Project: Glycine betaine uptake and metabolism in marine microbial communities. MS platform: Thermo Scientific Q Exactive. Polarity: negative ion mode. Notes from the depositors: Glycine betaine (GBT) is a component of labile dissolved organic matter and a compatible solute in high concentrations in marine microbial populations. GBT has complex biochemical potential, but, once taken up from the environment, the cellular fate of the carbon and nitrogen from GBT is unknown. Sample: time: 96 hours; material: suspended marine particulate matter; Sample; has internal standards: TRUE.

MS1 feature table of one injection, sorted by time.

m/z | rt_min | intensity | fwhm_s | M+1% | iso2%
236.915 | 16.76 | 9.6e4 | 8 | - | -
253.903 | 16.78 | 1.1e5 | 9 | - | -
322.919 | 16.78 | 9.3e4 | 7 | - | -
117.019 | 16.80 | 1.5e5 | 49 | - | -
257.921 | 16.80 | 1.5e5 | 8 | - | -
141.001 | 16.80 | 9.5e4 | 8 | - | -
61.036 | 16.81 | 3.1e5 | 71 | - | -
61.037 | 16.81 | 1.5e5 | 10 | - | -
94.992 | 16.81 | 1.2e5 | 5 | - | -
61.027 | 16.83 | 2.7e5 | 9 | - | -
189.078 | 16.83 | 2.6e5 | 7 | - | -
72.008 | 16.83 | 2.2e5 | 42 | - | -
114.935 | 16.83 | 1.6e5 | 24 | - | -
60.979 | 16.84 | 2.2e5 | 20 | - | -
256.911 | 16.84 | 1.6e5 | 10 | - | -
120.056 | 16.86 | 8.0e5 | 4 | - | -
130.040 | 16.86 | 6.6e5 | 5 | - | -
118.040 | 16.86 | 6.6e5 | 5 | - | -
136.051 | 16.86 | 6.4e5 | 8 | - | -
133.051 | 16.86 | 5.3e5 | 6 | - | -
202.073 | 16.86 | 2.8e5 | 9 | - | -
177.078 | 16.86 | 2.8e5 | 17 | - | -
119.024 | 16.86 | 2.7e5 | 8 | - | -
160.051 | 16.86 | 2.7e5 | 10 | - | -
146.071 | 16.86 | 2.7e5 | 7 | - | -
187.062 | 16.86 | 2.6e5 | 9 | - | -
216.089 | 16.86 | 2.4e5 | 11 | - | -
144.056 | 16.86 | 2.2e5 | 8 | - | -
198.078 | 16.86 | 2.2e5 | 7 | - | -
137.035 | 16.86 | 1.9e5 | 11 | - | -
184.062 | 16.86 | 1.7e5 | 8 | - | -
171.138 | 16.86 | 1.7e5 | 68 | - | -
96.056 | 16.86 | 1.5e5 | 9 | - | -
112.998 | 16.89 | 1.3e5 | 13 | - | -
61.010 | 16.92 | 1.2e5 | 6 | - | -
61.027 | 16.94 | 3.5e5 | 16 | - | -
214.933 | 16.94 | 1.5e5 | 35 | - | -
60.973 | 16.95 | 1.6e5 | 27 | - | -
265.910 | 16.97 | 1.4e5 | 11 | - | -
61.998 | 16.98 | 2.1e5 | 13 | - | -
94.992 | 17.00 | 2.2e5 | 8 | - | -
60.870 | 17.02 | 8.2e5 | 12 | - | -
198.956 | 17.03 | 1.4e5 | 8 | - | -
101.023 | 17.06 | 1.3e5 | 21 | - | -
238.949 | 17.08 | 3.0e5 | 21 | - | -
190.974 | 17.08 | 2.3e5 | 61 | - | -
65.997 | 17.08 | 2.2e5 | 35 | - | -
125.035 | 17.13 | 1.8e5 | 22 | - | -
202.073 | 17.13 | 1.5e5 | 12 | - | -
265.910 | 17.14 | 1.8e5 | 23 | - | -
129.091 | 17.14 | 1.2e5 | 9 | - | -
121.051 | 17.17 | 7.5e5 | 13 | - | -
118.040 | 17.17 | 7.1e5 | 7 | - | -
90.009 | 17.17 | 5.6e5 | 8 | - | -
93.008 | 17.17 | 2.8e5 | 14 | - | -
116.024 | 17.17 | 2.6e5 | 7 | - | -
137.035 | 17.17 | 2.0e5 | 12 | - | -
133.040 | 17.17 | 2.0e5 | 7 | - | -
160.051 | 17.17 | 1.8e5 | 8 | - | -
190.073 | 17.17 | 1.8e5 | 9 | - | -
173.046 | 17.17 | 1.7e5 | 10 | - | -
165.019 | 17.17 | 1.6e5 | 20 | - | -
156.056 | 17.17 | 1.1e5 | 8 | - | -
210.078 | 17.17 | 1.0e5 | 9 | - | -
122.035 | 17.19 | 5.8e5 | 12 | - | -
107.024 | 17.20 | 3.6e5 | 25 | - | -
108.019 | 17.20 | 2.4e5 | 17 | - | -
272.925 | 17.20 | 2.1e5 | 76 | - | -
187.062 | 17.20 | 1.9e5 | 10 | - | -
146.035 | 17.20 | 1.8e5 | 9 | - | -
216.089 | 17.20 | 1.7e5 | 8 | - | -
146.072 | 17.20 | 1.7e5 | 25 | - | -
228.008 | 17.20 | 1.6e5 | 8 | - | -
256.947 | 17.20 | 1.6e5 | 58 | - | -
166.062 | 17.20 | 1.5e5 | 12 | - | -
136.051 | 17.22 | 6.0e5 | 8 | - | -
134.035 | 17.22 | 4.9e5 | 13 | - | -
130.040 | 17.22 | 4.6e5 | 8 | - | -
157.051 | 17.22 | 4.4e5 | 8 | - | -
133.051 | 17.22 | 4.3e5 | 15 | - | -
150.066 | 17.22 | 3.9e5 | 13 | - | -
124.051 | 17.22 | 3.0e5 | 15 | - | -
189.078 | 17.22 | 2.7e5 | 25 | - | -
97.040 | 17.22 | 2.4e5 | 19 | - | -
100.039 | 17.22 | 1.9e5 | 11 | - | -
138.019 | 17.22 | 1.9e5 | 36 | - | -
72.008 | 17.22 | 1.7e5 | 11 | - | -
135.056 | 17.22 | 1.6e5 | 14 | - | -
140.046 | 17.22 | 1.5e5 | 14 | - | -
69.008 | 17.22 | 1.5e5 | 8 | - | -
111.019 | 17.22 | 1.4e5 | 11 | - | -
127.050 | 17.22 | 8.8e4 | 8 | - | -
96.008 | 17.24 | 1.5e5 | 14 | - | -
228.013 | 17.25 | 2.1e5 | 26 | - | -
203.928 | 17.25 | 1.8e5 | 34 | - | -
101.035 | 17.25 | 1.1e5 | 7 | - | -
66.009 | 17.27 | 4.1e5 | 6 | - | -
61.036 | 17.27 | 2.3e5 | 25 | - | -
198.956 | 17.27 | 1.4e5 | 10 | - | -
112.985 | 17.27 | 1.2e5 | 11 | - | -
61.017 | 17.28 | 7.8e5 | 6 | - | -
61.010 | 17.30 | 1.6e5 | 6 | - | -
60.958 | 17.31 | 2.0e5 | 6 | - | -
215.074 | 17.31 | 1.8e5 | 24 | - | -
123.901 | 17.31 | 1.8e5 | 74 | - | -
249.970 | 17.31 | 1.0e5 | 8 | - | -
114.935 | 17.33 | 1.5e5 | 10 | - | -
60.870 | 17.35 | 6.9e5 | 14 | - | -
222.915 | 17.35 | 1.1e5 | 5 | - | -
165.019 | 17.36 | 1.4e5 | 9 | - | -
160.051 | 17.38 | 2.1e5 | 8 | - | -
202.073 | 17.38 | 1.9e5 | 10 | - | -
119.024 | 17.38 | 1.8e5 | 9 | - | -
80.916 | 17.38 | 1.1e5 | 17 | - | -
188.954 | 17.39 | 2.0e5 | 65 | - | -
112.998 | 17.39 | 1.9e5 | 8 | - | -
60.979 | 17.41 | 2.7e5 | 43 | - | -
61.005 | 17.41 | 2.6e5 | 11 | - | -
129.091 | 17.41 | 1.2e5 | 11 | - | -
232.924 | 17.41 | 1.1e5 | 8 | - | -
80.011 | 17.47 | 1.7e5 | 39 | - | -
214.933 | 17.49 | 1.3e5 | 16 | - | -
101.023 | 17.50 | 1.2e5 | 18 | - | -
256.911 | 17.52 | 1.6e5 | 20 | - | -
256.947 | 17.53 | 1.6e5 | 18 | - | -
60.974 | 17.53 | 1.5e5 | 9 | - | -
248.923 | 17.58 | 1.5e5 | 31 | - | -
61.036 | 17.60 | 3.4e5 | 8 | - | -
228.013 | 17.60 | 2.0e5 | 21 | - | -
60.869 | 17.61 | 6.9e5 | 8 | - | -
135.944 | 17.63 | 2.2e5 | 52 | - | -
72.008 | 17.63 | 1.9e5 | 6 | - | -
61.991 | 17.63 | 1.3e5 | 8 | - | -
165.019 | 17.68 | 1.6e5 | 20 | - | -
100.039 | 17.68 | 1.5e5 | 8 | - | -
139.050 | 17.68 | 1.3e5 | 6 | - | -
138.030 | 17.68 | 1.2e5 | 14 | - | -
133.051 | 17.71 | 8.5e5 | 6 | - | -
90.009 | 17.71 | 8.1e5 | 7 | - | -
171.067 | 17.71 | 8.1e5 | 4 | - | -
60.870 | 17.71 | 7.8e5 | 10 | - | -
159.067 | 17.71 | 7.2e5 | 4 | - | -
175.062 | 17.71 | 6.7e5 | 4 | - | -
105.045 | 17.71 | 6.6e5 | 8 | - | -
160.051 | 17.71 | 5.6e5 | 5 | - | -
107.043 | 17.71 | 5.5e5 | 8 | - | -
93.008 | 17.71 | 4.9e5 | 8 | - | -
147.067 | 17.71 | 4.7e5 | 9 | - | -
121.040 | 17.71 | 4.6e5 | 5 | - | -
202.073 | 17.71 | 4.3e5 | 6 | - | -
216.089 | 17.71 | 3.5e5 | 14 | - | -
184.062 | 17.71 | 3.1e5 | 9 | - | -
185.083 | 17.71 | 2.0e5 | 6 | - | -
152.046 | 17.71 | 2.0e5 | 26 | - | -
123.019 | 17.71 | 1.3e5 | 14 | - | -
128.034 | 17.71 | 8.9e4 | 13 | - | -
257.921 | 17.72 | 1.6e5 | 6 | - | -
214.933 | 17.72 | 1.6e5 | 13 | - | -
129.091 | 17.72 | 1.5e5 | 17 | - | -
63.999 | 17.72 | 1.4e5 | 9 | - | -
89.023 | 17.72 | 9.9e4 | 8 | - | -
138.019 | 17.74 | 1.5e5 | 21 | - | -
82.029 | 17.75 | 7.1e5 | 6 | - | -
66.009 | 17.75 | 5.4e5 | 16 | - | -
123.055 | 17.75 | 5.3e5 | 10 | - | -
97.040 | 17.75 | 3.2e5 | 10 | - | -
60.957 | 17.75 | 2.5e5 | 16 | - | -
101.034 | 17.75 | 1.2e5 | 41 | - | -
95.024 | 17.77 | 5.0e5 | 10 | - | -
61.017 | 17.77 | 4.3e5 | 25 | - | -
186.078 | 17.77 | 3.9e5 | 8 | - | -
111.019 | 17.77 | 2.5e5 | 14 | - | -
222.915 | 17.77 | 1.0e5 | 8 | - | -
61.998 | 17.79 | 1.9e5 | 13 | - | -
339.904 | 17.79 | 1.2e5 | 6 | - | -
198.956 | 17.79 | 9.3e4 | 15 | - | -
214.081 | 17.80 | 1.2e5 | 5 | - | -
88.003 | 17.82 | 1.2e5 | 14 | - | -
213.073 | 17.82 | 1.2e5 | 7 | - | -
61.114 | 17.83 | 8.2e5 | 13 | - | -
60.957 | 17.83 | 3.0e5 | 67 | - | -
189.078 | 17.85 | 8.3e5 | 5 | - | -
133.051 | 17.85 | 7.6e5 | 4 | - | -
110.035 | 17.85 | 7.3e5 | 5 | - | -
162.067 | 17.85 | 7.1e5 | 6 | - | -
177.077 | 17.85 | 6.6e5 | 7 | - | -
186.078 | 17.85 | 6.5e5 | 4 | - | -
108.019 | 17.85 | 6.5e5 | 10 | - | -
107.024 | 17.85 | 6.1e5 | 5 | - | -
147.067 | 17.85 | 5.6e5 | 5 | - | -
149.046 | 17.85 | 5.0e5 | 4 | - | -
138.066 | 17.85 | 4.3e5 | 12 | - | -
187.062 | 17.85 | 4.3e5 | 13 | - | -
160.051 | 17.85 | 4.2e5 | 4 | - | -
161.046 | 17.85 | 4.2e5 | 12 | - | -
173.046 | 17.85 | 4.0e5 | 8 | - | -
173.083 | 17.85 | 4.0e5 | 13 | - | -
111.055 | 17.85 | 4.0e5 | 12 | - | -
144.056 | 17.85 | 3.9e5 | 12 | - | -
198.078 | 17.85 | 3.8e5 | 9 | - | -
116.024 | 17.85 | 3.7e5 | 12 | - | -
172.062 | 17.85 | 3.7e5 | 14 | - | -
125.035 | 17.85 | 3.5e5 | 16 | - | -
146.071 | 17.85 | 3.4e5 | 9 | - | -
190.073 | 17.85 | 3.4e5 | 9 | - | -
133.040 | 17.85 | 3.3e5 | 11 | - | -
137.035 | 17.85 | 2.8e5 | 15 | - | -
166.062 | 17.85 | 2.6e5 | 22 | - | -
113.035 | 17.85 | 2.4e5 | 16 | - | -
94.029 | 17.85 | 2.3e5 | 17 | - | -
127.050 | 17.85 | 2.2e5 | 12 | - | -
140.046 | 17.85 | 2.0e5 | 13 | - | -
191.057 | 17.85 | 1.9e5 | 12 | - | -
72.008 | 17.85 | 1.8e5 | 17 | - | -
245.914 | 17.88 | 1.0e5 | 8 | - | -
188.954 | 17.89 | 1.9e5 | 29 | - | -
60.957 | 17.91 | 2.5e5 | 8 | - | -
114.935 | 17.91 | 2.1e5 | 121 | - | -
249.970 | 17.91 | 1.2e5 | 12 | - | -
94.992 | 17.93 | 1.8e5 | 48 | - | -
265.910 | 17.96 | 1.5e5 | 35 | - | -
256.911 | 17.97 | 1.7e5 | 7 | - | -
222.915 | 17.97 | 1.3e5 | 5 | - | -
82.029 | 17.99 | 6.5e5 | 11 | - | -
105.045 | 17.99 | 6.5e5 | 11 | - | -
95.024 | 17.99 | 4.8e5 | 12 | - | -
65.997 | 17.99 | 2.8e5 | 8 | - | -
144.056 | 17.99 | 2.2e5 | 19 | - | -
136.051 | 18.01 | 5.3e5 | 12 | - | -
61.004 | 18.01 | 3.7e5 | 26 | - | -
119.024 | 18.01 | 2.2e5 | 9 | - | -
146.035 | 18.01 | 1.6e5 | 8 | - | -
304.921 | 18.01 | 1.3e5 | 7 | - | -
60.870 | 18.04 | 8.0e5 | 11 | - | -
236.915 | 18.04 | 1.6e5 | 10 | - | -
232.924 | 18.04 | 1.5e5 | 18 | - | -
165.019 | 18.04 | 9.7e4 | 9 | - | -
60.973 | 18.05 | 1.7e5 | 13 | - | -
61.027 | 18.07 | 3.0e5 | 32 | - | -
214.080 | 18.07 | 1.7e5 | 34 | - | -
338.896 | 18.07 | 1.0e5 | 13 | - | -
157.011 | 18.10 | 1.2e5 | 8 | - | -
105.935 | 18.12 | 1.3e5 | 36 | - | -
60.967 | 18.13 | 8.0e5 | 11 | - | -
294.906 | 18.15 | 1.4e5 | 7 | - | -
210.078 | 18.15 | 1.0e5 | 8 | - | -
72.008 | 18.16 | 1.5e5 | 24 | - | -
201.078 | 18.16 | 1.2e5 | 8 | - | -
101.023 | 18.18 | 1.9e5 | 70 | - | -
96.008 | 18.18 | 1.8e5 | 6 | - | -
101.035 | 18.18 | 1.2e5 | 8 | - | -
154.651 | 18.18 | 8.8e4 | 5 | - | -
61.002 | 18.19 | 7.1e5 | 4 | - | -
100.039 | 18.19 | 1.4e5 | 10 | - | -
133.984 | 18.21 | 1.9e5 | 48 | - | -
184.062 | 18.23 | 1.1e5 | 7 | - | -
60.870 | 18.24 | 7.7e5 | 14 | - | -
135.055 | 18.24 | 9.8e4 | 5 | - | -
214.933 | 18.24 | 9.7e4 | 8 | - | -
61.036 | 18.26 | 3.1e5 | 53 | - | -
112.985 | 18.26 | 1.3e5 | 58 | - | -
61.998 | 18.29 | 2.1e5 | 10 | - | -
265.911 | 18.29 | 1.7e5 | 14 | - | -
61.003 | 18.32 | 7.4e5 | 6 | - | -
82.040 | 18.34 | 7.0e5 | 9 | - | -
123.055 | 18.34 | 5.7e5 | 6 | - | -
149.046 | 18.34 | 3.6e5 | 8 | - | -
173.046 | 18.34 | 3.0e5 | 8 | - | -
173.083 | 18.34 | 2.8e5 | 15 | - | -
160.051 | 18.34 | 2.3e5 | 12 | - | -
61.009 | 18.34 | 1.8e5 | 15 | - | -
157.012 | 18.34 | 1.3e5 | 19 | - | -
88.003 | 18.34 | 1.1e5 | 11 | - | -
122.035 | 18.35 | 8.4e5 | 8 | - | -
108.019 | 18.37 | 8.5e5 | 7 | - | -
159.067 | 18.37 | 6.7e5 | 9 | - | -
95.024 | 18.37 | 6.6e5 | 7 | - | -
124.051 | 18.37 | 6.2e5 | 8 | - | -
65.997 | 18.37 | 6.1e5 | 7 | - | -
171.067 | 18.37 | 5.7e5 | 15 | - | -
93.008 | 18.37 | 5.2e5 | 8 | - | -
110.035 | 18.37 | 4.8e5 | 7 | - | -
162.067 | 18.37 | 4.7e5 | 6 | - | -
99.019 | 18.37 | 3.9e5 | 11 | - | -
125.035 | 18.37 | 3.5e5 | 9 | - | -
111.019 | 18.37 | 3.4e5 | 8 | - | -
202.073 | 18.37 | 3.2e5 | 8 | - | -
152.046 | 18.37 | 2.6e5 | 9 | - | -
84.019 | 18.37 | 2.1e5 | 11 | - | -
133.040 | 18.37 | 1.9e5 | 18 | - | -
117.019 | 18.37 | 1.9e5 | 19 | - | -
139.050 | 18.37 | 1.6e5 | 9 | - | -
164.082 | 18.37 | 1.5e5 | 8 | - | -
108.056 | 18.37 | 1.4e5 | 8 | - | -
123.019 | 18.37 | 1.1e5 | 8 | - | -
98.966 | 18.37 | 1.0e5 | 8 | - | -
60.870 | 18.38 | 8.0e5 | 6 | - | -
61.005 | 18.38 | 2.5e5 | 19 | - | -
165.019 | 18.43 | 1.2e5 | 29 | - | -
280.906 | 18.45 | 1.6e5 | 47 | - | -
60.870 | 18.46 | 7.0e5 | 6 | - | -
245.914 | 18.49 | 1.7e5 | 37 | - | -
274.910 | 18.49 | 1.5e5 | 11 | - | -
214.933 | 18.49 | 1.1e5 | 16 | - | -
232.924 | 18.51 | 9.9e4 | 15 | - | -
61.017 | 18.52 | 6.2e5 | 16 | - | -
112.998 | 18.52 | 1.5e5 | 19 | - | -
256.947 | 18.52 | 1.5e5 | 13 | - | -
322.919 | 18.52 | 1.1e5 | 12 | - | -
60.973 | 18.54 | 2.5e5 | 7 | - | -
150.066 | 18.55 | 7.5e5 | 4 | - | -
130.040 | 18.55 | 7.0e5 | 4 | - | -
157.051 | 18.55 | 6.6e5 | 5 | - | -
118.040 | 18.55 | 6.4e5 | 5 | - | -
65.997 | 18.55 | 6.2e5 | 5 | - | -
133.051 | 18.55 | 6.1e5 | 8 | - | -
90.009 | 18.55 | 5.3e5 | 8 | - | -
175.062 | 18.55 | 4.9e5 | 7 | - | -
162.066 | 18.55 | 4.8e5 | 7 | - | -
138.066 | 18.55 | 4.6e5 | 8 | - | -
202.073 | 18.55 | 3.8e5 | 8 | - | -
97.040 | 18.55 | 3.7e5 | 9 | - | -
161.046 | 18.55 | 2.9e5 | 8 | - | -
144.056 | 18.55 | 2.9e5 | 9 | - | -
61.027 | 18.55 | 2.8e5 | 8 | - | -
133.040 | 18.55 | 2.5e5 | 9 | - | -
146.035 | 18.55 | 2.3e5 | 6 | - | -
191.057 | 18.55 | 1.3e5 | 10 | - | -
100.003 | 18.57 | 1.1e5 | 10 | - | -
206.952 | 18.59 | 2.3e5 | 52 | - | -
88.039 | 18.60 | 1.1e5 | 10 | - | -
61.017 | 18.63 | 7.5e5 | 8 | - | -
248.922 | 18.65 | 1.5e5 | 10 | - | -
265.911 | 18.68 | 1.5e5 | 13 | - | -
188.954 | 18.70 | 2.2e5 | 42 | - | -
215.074 | 18.70 | 1.9e5 | 83 | - | -
60.979 | 18.71 | 1.9e5 | 22 | - | -
110.043 | 18.71 | 1.7e5 | 11 | - | -
60.975 | 18.73 | 1.5e5 | 11 | - | -
80.011 | 18.73 | 1.4e5 | 15 | - | -
222.915 | 18.73 | 9.0e4 | 10 | - | -
61.002 | 18.74 | 5.1e5 | 9 | - | -
189.078 | 18.74 | 5.0e5 | 8 | - | -
125.035 | 18.74 | 3.7e5 | 10 | - | -
166.061 | 18.74 | 3.5e5 | 9 | - | -
161.046 | 18.74 | 3.4e5 | 9 | - | -
60.980 | 18.74 | 3.3e5 | 6 | - | -
61.027 | 18.74 | 3.1e5 | 44 | - | -
173.046 | 18.74 | 2.9e5 | 11 | - | -
61.004 | 18.74 | 2.6e5 | 31 | - | -
172.062 | 18.74 | 2.6e5 | 9 | - | -
164.046 | 18.74 | 2.6e5 | 7 | - | -
150.030 | 18.74 | 2.2e5 | 11 | - | -
88.003 | 18.74 | 1.7e5 | 31 | - | -
134.071 | 18.74 | 1.6e5 | 12 | - | -
96.969 | 18.76 | 3.1e5 | 42 | - | -
89.023 | 18.76 | 1.2e5 | 8 | - | -
131.035 | 18.78 | 7.3e5 | 8 | - | -
90.009 | 18.78 | 6.7e5 | 6 | - | -
171.067 | 18.78 | 6.6e5 | 12 | - | -
118.040 | 18.78 | 6.5e5 | 8 | - | -
130.040 | 18.78 | 6.2e5 | 8 | - | -
133.051 | 18.78 | 5.1e5 | 6 | - | -
157.051 | 18.78 | 5.0e5 | 8 | - | -
107.024 | 18.78 | 4.0e5 | 12 | - | -
159.067 | 18.78 | 4.0e5 | 13 | - | -
93.008 | 18.78 | 3.8e5 | 11 | - | -
198.078 | 18.78 | 3.4e5 | 7 | - | -
187.062 | 18.78 | 3.3e5 | 9 | - | -
177.078 | 18.78 | 3.3e5 | 7 | - | -
146.071 | 18.78 | 3.1e5 | 7 | - | -
144.056 | 18.78 | 2.9e5 | 11 | - | -
146.035 | 18.78 | 2.6e5 | 6 | - | -
160.051 | 18.78 | 2.6e5 | 6 | - | -
137.035 | 18.78 | 2.5e5 | 19 | - | -
135.055 | 18.78 | 2.1e5 | 6 | - | -
116.024 | 18.78 | 2.1e5 | 9 | - | -
123.019 | 18.78 | 2.0e5 | 14 | - | -
216.089 | 18.78 | 1.9e5 | 16 | - | -
201.078 | 18.78 | 1.9e5 | 6 | - | -
94.029 | 18.78 | 1.8e5 | 18 | - | -
214.933 | 18.79 | 1.4e5 | 25 | - | -
105.935 | 18.81 | 1.2e5 | 18 | - | -
228.011 | 18.82 | 2.4e5 | 75 | - | -
171.138 | 18.82 | 2.0e5 | 118 | - | -
98.966 | 18.84 | 1.2e5 | 8 | - | -
265.911 | 18.85 | 1.9e5 | 5 | - | -
112.998 | 18.85 | 1.3e5 | 36 | - | -
198.955 | 18.85 | 1.3e5 | 7 | - | -
232.924 | 18.85 | 1.2e5 | 11 | - | -
130.040 | 18.87 | 5.8e5 | 5 | - | -
119.024 | 18.87 | 2.9e5 | 9 | - | -
110.035 | 18.88 | 4.3e5 | 13 | - | -
257.922 | 18.88 | 1.2e5 | 10 | - | -
272.925 | 18.90 | 2.0e5 | 41 | - | -
134.981 | 18.90 | 1.9e5 | 58 | - | -
248.922 | 18.90 | 1.6e5 | 16 | - | -
60.870 | 18.92 | 5.3e5 | 7 | - | -
214.081 | 18.92 | 1.5e5 | 16 | - | -
61.004 | 18.95 | 2.5e5 | 25 | - | -
